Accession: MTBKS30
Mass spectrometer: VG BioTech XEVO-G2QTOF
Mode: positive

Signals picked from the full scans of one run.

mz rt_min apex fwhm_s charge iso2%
258.884 0.37 1.5e2 4 - -
169.978 0.37 1.4e2 3 - -
159.969 0.38 3.4e2 10 - -
156.963 0.38 1.7e2 3 - -
97.968 0.40 2.2e2 5 - -
107.950 0.40 1.6e2 9 - -
142.956 0.40 1.3e2 3 - -
171.993 0.41 1.5e2 2 - -
154.967 0.42 1.1e2 2 - -
142.962 0.43 2.3e2 7 - -
184.986 0.44 2.3e2 7 - -
163.936 0.44 2.2e2 5 - -
145.928 0.44 2.2e2 4 - -
117.935 0.45 2.8e2 3 - -
186.981 0.45 1.1e2 5 - -
161.969 0.46 1.4e2 3 - -
107.946 0.46 1.3e2 1 - -
187.960 0.51 1.2e2 5 - -
149.930 0.52 1.3e2 3 - -
145.931 0.52 2.2e2 3 - -
114.965 0.52 1.2e2 4 - -
145.954 0.53 1.1e2 3 - -
199.982 0.53 1.1e2 1 - -
147.932 0.54 1.2e2 5 - -
139.962 0.54 2.3e2 3 - -
97.967 0.54 2.3e2 3 - -
96.961 0.55 2.1e2 3 - -
145.931 0.55 1.9e2 1 - -
182.962 0.55 1.5e2 2 - -
142.959 0.56 1.7e2 10 - -
154.966 0.56 1.2e2 4 - -
107.950 0.57 1.4e2 2 - -
143.956 0.57 3.3e2 5 - -
161.970 0.57 1.4e2 3 - -
117.933 0.58 2.2e2 8 - -
169.978 0.58 1.1e2 6 - -
156.967 0.58 1.4e2 4 - -
161.964 0.58 1.1e2 2 - -
171.995 0.59 1.9e2 2 - -
97.971 0.59 1.6e2 2 - -
159.961 0.60 2.5e2 4 - -
184.981 0.60 1.9e2 1 - -
143.959 0.60 2.7e2 9 - -
145.925 0.61 1.4e2 2 - -
142.963 0.61 2.4e2 2 - -
118.939 0.62 2.6e2 3 - -
118.943 0.63 3.6e2 4 - -
139.961 0.63 2.2e2 7 1 -
97.966 0.63 1.5e2 4 - -
156.961 0.66 1.6e2 4 - -
158.002 0.66 1.6e2 5 - -
107.947 0.66 1.1e2 5 - -
163.938 0.66 2.2e2 4 - -
145.930 0.67 2.1e2 5 - -
184.985 0.67 2.0e2 4 - -
147.931 0.67 1.4e2 1 - -
156.968 0.67 1.4e2 4 - -
142.960 0.68 2.2e2 4 - -
154.965 0.68 2.0e2 4 - -
131.968 0.68 1.4e2 1 - -
272.946 0.72 3.0e2 4 - -
453.901 0.74 3.2e2 6 - -
127.025 0.74 1.4e2 3 - -
149.950 0.76 1.4e2 6 - -
106.048 0.87 2.7e2 2 - -
158.961 0.89 2.4e2 4 - -
87.042 0.89 2.3e2 5 - -
98.983 0.93 3.1e2 7 - -
448.168 0.94 2.4e2 3 - -
365.097 0.94 1.3e2 8 - -
370.084 0.96 3.8e2 5 - -
109.027 0.96 3.7e2 7 - -
152.057 0.96 3.6e2 4 - -
158.118 0.96 3.1e2 8 - -
405.005 0.96 3.0e2 6 - -
95.013 0.96 2.8e2 5 - -
186.998 0.96 2.7e2 3 - -
150.075 0.96 2.5e2 6 - -
128.038 0.96 2.1e2 10 - -
175.059 0.96 1.9e2 8 - -
70.066 0.96 1.5e2 8 - -
133.047 0.96 1.5e2 6 - -
307.080 0.98 3.0e2 6 - -
161.043 0.98 2.6e2 8 - -
279.053 0.98 2.3e2 9 - -
102.092 0.98 2.2e2 7 - -
171.028 0.98 2.1e2 8 - -
805.190 0.98 1.6e2 6 - -
365.113 0.98 1.6e2 9 - -
531.061 1.00 1.6e2 8 - -
517.018 1.00 1.5e2 9 - -
102.058 1.00 1.3e2 11 - -
310.083 1.01 3.5e2 8 - -
307.089 1.01 2.9e2 8 - -
517.002 1.01 2.0e2 5 - -
104.110 1.01 1.3e2 6 - -
291.023 1.05 3.7e2 6 - -
98.984 1.05 3.2e2 9 - -
175.028 1.05 1.3e2 8 - -
229.974 1.06 2.6e2 8 - -
254.969 1.06 2.1e2 6 - -
177.956 1.06 1.8e2 6 - -
159.944 1.07 2.2e2 9 - -
175.020 1.07 2.2e2 6 - -
113.961 1.07 1.7e2 16 - -
157.024 1.09 1.7e2 6 - -
349.990 1.09 1.4e2 7 - -
304.150 1.09 1.2e2 4 - -
150.079 1.09 1.1e2 12 - -
89.021 1.10 3.1e2 4 - -
171.024 1.10 1.6e2 10 - -
259.966 1.10 1.4e2 8 - -
285.913 1.10 1.8e2 8 - -
344.093 1.10 1.2e2 6 - -
322.958 1.11 3.3e2 5 - -
278.970 1.11 2.4e2 6 - -
160.058 1.11 1.8e2 3 - -
405.007 1.11 1.7e2 8 - -
131.036 1.11 1.6e2 4 - -
315.928 1.11 1.5e2 4 - -
99.007 1.11 1.2e2 6 - -
231.973 1.12 1.9e2 5 - -
333.963 1.12 1.7e2 2 - -
128.103 1.12 1.3e2 4 - -
89.024 1.12 3.3e2 4 - -
229.978 1.12 2.5e2 10 - -
101.021 1.12 2.1e2 3 - -
72.079 1.12 1.7e2 2 - -
177.954 1.13 3.2e2 3 - -
129.013 1.13 2.3e2 2 - -
451.989 1.14 2.0e2 5 - -
310.075 1.14 1.5e2 7 - -
141.958 1.14 3.4e2 5 - -
113.965 1.14 2.5e2 2 - -
95.014 1.14 1.7e2 5 - -
177.039 1.15 3.3e2 3 - -
141.020 1.15 3.3e2 4 - -
150.054 1.15 1.4e2 2 - -
130.966 1.15 2.7e2 6 - -
128.951 1.15 2.5e2 4 - -
380.973 1.15 2.1e2 4 - -
139.037 1.15 1.9e2 6 - -
173.100 1.15 1.2e2 2 - -
136.061 1.16 3.3e2 8 - -
158.958 1.16 2.8e2 10 - -
141.015 1.16 2.7e2 4 - -
131.031 1.16 2.5e2 6 - -
134.044 1.16 1.8e2 4 - -
144.099 1.16 1.4e2 6 - -
392.967 1.16 1.2e2 7 - -
72.082 1.19 3.4e2 4 - -
158.962 1.19 3.0e2 8 - -
344.921 1.19 1.1e2 13 - -
210.063 1.21 2.0e2 10 - -
452.995 1.21 1.4e2 10 - -
303.990 1.21 1.2e2 13 - -
391.990 1.23 3.7e2 8 - -
130.119 1.23 3.0e2 7 - -
683.925 1.23 2.9e2 5 - -
426.001 1.23 1.4e2 8 - -
347.989 1.23 1.1e2 9 - -
287.980 1.24 2.1e2 11 - -
420.967 1.24 2.0e2 17 - -
874.949 1.24 1.6e2 6 - -
115.041 1.24 1.2e2 8 - -
408.032 1.26 3.3e2 8 - -
212.007 1.26 2.9e2 8 - -
395.982 1.26 2.8e2 9 - -
148.063 1.26 2.3e2 8 - -
110.010 1.26 1.2e2 14 - -
264.959 1.27 2.1e2 11 - -
442.986 1.27 1.6e2 8 1 -
492.895 1.27 1.6e2 13 - -
436.980 1.27 1.6e2 12 - -
160.095 1.27 1.2e2 12 - -
307.084 1.29 2.9e2 8 - -
439.975 1.33 3.3e2 9 - -
172.011 1.33 3.1e2 16 - -
131.020 1.33 1.7e2 11 - -
242.985 1.33 1.2e2 14 - -
874.924 1.33 1.1e2 8 - -
291.954 1.34 3.6e2 21 - -
127.039 1.34 1.5e2 6 - -
201.950 1.36 2.5e2 8 - -
391.996 1.37 2.3e2 9 - -
204.019 1.37 1.8e2 16 - -
683.911 1.37 1.2e2 7 - -
190.106 1.39 2.6e2 6 - -
68.999 1.39 2.4e2 8 - -
422.997 1.39 1.1e2 10 - -
394.976 1.41 3.8e2 9 - -
335.935 1.41 3.2e2 11 - -
391.980 1.41 2.8e2 11 - -
269.150 1.41 2.4e2 10 - -
408.024 1.41 1.5e2 10 - -
277.029 1.46 3.0e2 9 - -
682.924 1.46 2.5e2 11 - -
198.147 1.46 2.2e2 6 - -
440.997 1.46 2.0e2 11 - -
137.060 1.46 1.9e2 5 - -
409.010 1.48 3.8e2 9 - -
231.990 1.48 1.3e2 14 - -
144.103 1.49 3.8e2 11 - -
201.960 1.49 2.8e2 11 - -
303.982 1.49 1.8e2 10 - -
210.058 1.51 2.6e2 11 - -
442.978 1.51 1.8e2 10 - -
347.977 1.51 1.6e2 20 - -
87.008 1.52 2.3e2 12 - -
143.952 1.52 1.1e2 14 - -
492.900 1.54 1.2e2 12 - -
172.058 1.55 2.3e2 4 - -
332.562 1.55 2.0e2 6 - -
166.081 1.55 1.5e2 6 - -
187.937 1.58 2.5e2 5 - -
428.033 1.58 1.1e2 5 - -
142.122 1.59 2.0e2 12 - -
127.039 1.59 2.0e2 7 - -
284.129 1.59 1.2e2 10 - -
256.133 1.60 2.3e2 4 - -
123.053 1.60 1.5e2 7 - -
308.101 1.61 2.0e2 2 - -
130.019 1.61 1.6e2 1 - -
139.041 1.61 1.5e2 4 - -
68.996 1.61 1.3e2 4 - -
263.953 1.63 3.2e2 2 - -
186.955 1.63 1.9e2 2 - -
201.965 1.63 1.3e2 3 - -
158.017 1.64 1.4e2 2 - -
202.951 1.64 3.5e2 5 - -
335.974 1.64 1.4e2 3 - -
158.118 1.65 1.1e2 8 - -
130.967 1.65 2.6e2 3 - -
241.156 1.65 1.5e2 2 - -
230.991 1.66 3.5e2 3 - -
175.025 1.66 2.6e2 2 - -
215.018 1.66 1.3e2 4 - -
201.953 1.66 3.0e2 2 - -
291.941 1.66 1.2e2 2 - -
128.952 1.67 2.5e2 6 - -
114.055 1.67 1.3e2 3 - -
158.002 1.67 1.2e2 2 - -
263.957 1.67 3.1e2 2 - -
102.053 1.67 1.2e2 17 - -
143.958 1.68 2.0e2 3 - -
344.080 1.68 1.2e2 3 - -
84.045 1.68 1.2e2 3 - -
201.958 1.69 2.5e2 4 - -
110.008 1.69 1.3e2 2 - -
172.060 1.70 3.4e2 6 - -
101.022 1.70 1.5e2 1 - -
175.029 1.70 1.3e2 4 - -
184.984 1.70 1.1e2 10 - -
182.985 1.70 1.8e2 5 - -
130.023 1.70 1.2e2 3 - -
319.983 1.73 3.6e2 2 - -
287.978 1.73 2.2e2 3 - -
153.127 1.73 1.7e2 4 - -
201.953 1.73 1.4e2 7 - -
277.034 1.73 2.5e2 3 - -
189.955 1.74 2.0e2 5 - -
139.052 1.74 1.4e2 3 - -
189.037 1.74 1.4e2 3 - -
332.128 1.75 1.7e2 2 - -
241.155 1.75 3.5e2 3 - -
141.956 1.76 2.9e2 2 - -
113.033 1.76 2.7e2 4 - -
213.980 1.76 2.6e2 5 - -
261.942 1.76 1.6e2 3 - -
229.155 1.76 1.2e2 4 - -
287.970 1.76 1.5e2 2 - -
127.037 1.76 1.2e2 5 - -
183.081 1.77 3.5e2 2 - -
175.085 1.77 2.5e2 4 - -
289.971 1.77 2.1e2 3 - -
179.046 1.77 1.5e2 2 - -
123.046 1.77 1.2e2 7 - -
147.043 1.78 3.3e2 4 - -
123.042 1.78 2.3e2 4 - -
221.100 1.78 2.2e2 3 - -
245.980 1.78 2.1e2 5 - -
156.103 1.78 1.7e2 4 - -
175.022 1.78 1.3e2 9 - -
321.097 1.79 1.1e2 5 - -
241.150 1.80 3.0e2 7 - -
111.019 1.80 1.7e2 3 - -
217.953 1.80 1.2e2 4 - -
484.120 1.80 1.1e2 2 - -
142.124 1.80 2.1e2 8 - -
147.931 1.80 1.3e2 2 - -
241.116 1.80 1.2e2 5 - -
241.158 1.81 3.0e2 5 - -
163.039 1.81 1.4e2 8 - -
318.121 1.83 1.7e2 4 - -
156.064 1.83 1.4e2 2 - -
291.942 1.83 1.2e2 5 - -
241.154 1.84 3.0e2 9 - -
308.196 1.84 2.7e2 5 - -
438.174 1.84 2.6e2 3 - -
120.081 1.84 1.9e2 6 - -
101.025 1.84 1.4e2 3 - -
198.149 1.85 1.8e2 6 - -
393.976 1.85 1.3e2 5 - -
120.078 1.85 1.2e2 8 - -
308.093 1.87 2.6e2 3 - -
201.163 1.87 1.9e2 4 - -
136.063 1.87 1.9e2 5 - -
381.089 1.89 1.3e2 4 - -
184.978 1.89 1.5e2 2 - -
284.092 1.89 1.4e2 4 - -
171.990 1.89 1.1e2 5 - -
249.121 1.90 1.7e2 4 - -
291.952 1.90 1.4e2 8 - -
203.177 1.90 1.2e2 4 - -
157.014 1.90 2.3e2 5 - -
341.138 1.90 1.5e2 5 - -
405.090 1.91 2.7e2 2 - -
456.194 1.91 1.8e2 4 - -
140.107 1.91 1.3e2 4 - -
147.928 1.92 1.6e2 3 - -
242.978 1.92 1.9e2 2 - -
158.001 1.92 1.2e2 3 - -
151.033 1.93 1.8e2 2 - -
111.008 1.93 2.6e2 2 - -
137.046 1.93 1.6e2 1 - -
203.187 1.93 1.4e2 2 - -
251.133 1.93 1.3e2 2 - -
153.125 1.93 1.1e2 2 - -
229.155 1.94 1.8e2 3 - -
186.076 1.94 1.1e2 2 - -
203.184 1.94 2.3e2 2 - -
201.955 1.94 1.7e2 1 - -
230.991 1.94 1.6e2 3 - -
96.959 1.94 1.6e2 2 - -
125.062 1.94 1.4e2 1 - -
264.129 1.94 1.2e2 1 - -
186.955 1.94 2.3e2 2 - -
476.115 1.94 1.5e2 2 - -
113.962 1.95 1.9e2 4 - -
130.047 1.95 1.7e2 1 - -
157.017 1.95 1.8e2 1 - -
148.057 1.95 1.6e2 2 - -
121.064 1.96 1.7e2 4 - -
112.016 1.96 1.4e2 3 - -
89.506 1.96 1.1e2 1 - -
182.984 1.96 2.8e2 1 - -
307.081 1.96 1.4e2 3 - -
128.950 1.97 3.5e2 6 - -
125.065 1.97 2.0e2 2 - -
175.024 1.97 1.4e2 5 - -
202.949 1.97 3.5e2 1 - -
229.158 1.97 1.5e2 2 - -
244.156 1.97 2.5e2 3 - -
232.092 1.97 1.6e2 1 - -
111.020 1.99 2.3e2 4 - -
197.079 1.99 2.0e2 2 - -
138.090 1.99 1.6e2 2 - -
151.031 1.99 1.3e2 2 - -
184.990 1.99 1.3e2 2 - -
113.963 1.99 2.9e2 2 - -
150.051 1.99 1.6e2 2 - -
127.040 1.99 1.8e2 2 - -
241.158 1.99 1.4e2 2 - -
110.023 1.99 1.6e2 3 - -
157.013 2.00 2.4e2 2 - -
201.954 2.00 1.4e2 1 - -
130.048 2.00 2.0e2 1 - -
159.964 2.00 1.6e2 1 - -
154.990 2.00 1.3e2 6 - -
204.082 2.00 1.6e2 2 - -
157.010 2.00 1.6e2 3 - -
249.121 2.00 1.5e2 3 - -
259.070 2.00 1.3e2 1 - -
146.165 2.00 1.3e2 1 - -
147.933 2.01 1.2e2 1 - -
113.967 2.01 1.1e2 5 - -
158.002 2.01 1.7e2 2 - -
237.650 2.01 1.2e2 1 - -
114.056 2.01 1.4e2 2 - -
130.007 2.02 1.8e2 1 - -
335.941 2.02 1.4e2 1 - -
96.960 2.02 1.1e2 3 - -
242.982 2.02 1.5e2 5 - -
308.084 2.04 2.2e2 3 - -
476.118 2.05 3.5e2 4 1 -
169.977 2.05 2.5e2 5 - -
158.006 2.05 1.3e2 5 - -
291.083 2.05 2.0e2 4 - -
153.044 2.05 1.1e2 3 - -
308.198 2.06 2.9e2 3 - -
303.076 2.06 2.6e2 3 - -
130.051 2.06 1.4e2 4 - -
538.135 2.06 3.3e2 1 - -
145.050 2.06 1.6e2 2 - -
175.024 2.06 1.3e2 4 - -
249.124 2.07 1.9e2 4 - -
98.983 2.07 1.2e2 2 - -
120.080 2.08 2.8e2 5 - -
286.140 2.08 3.1e2 2 - -
606.249 2.08 2.3e2 2 - -
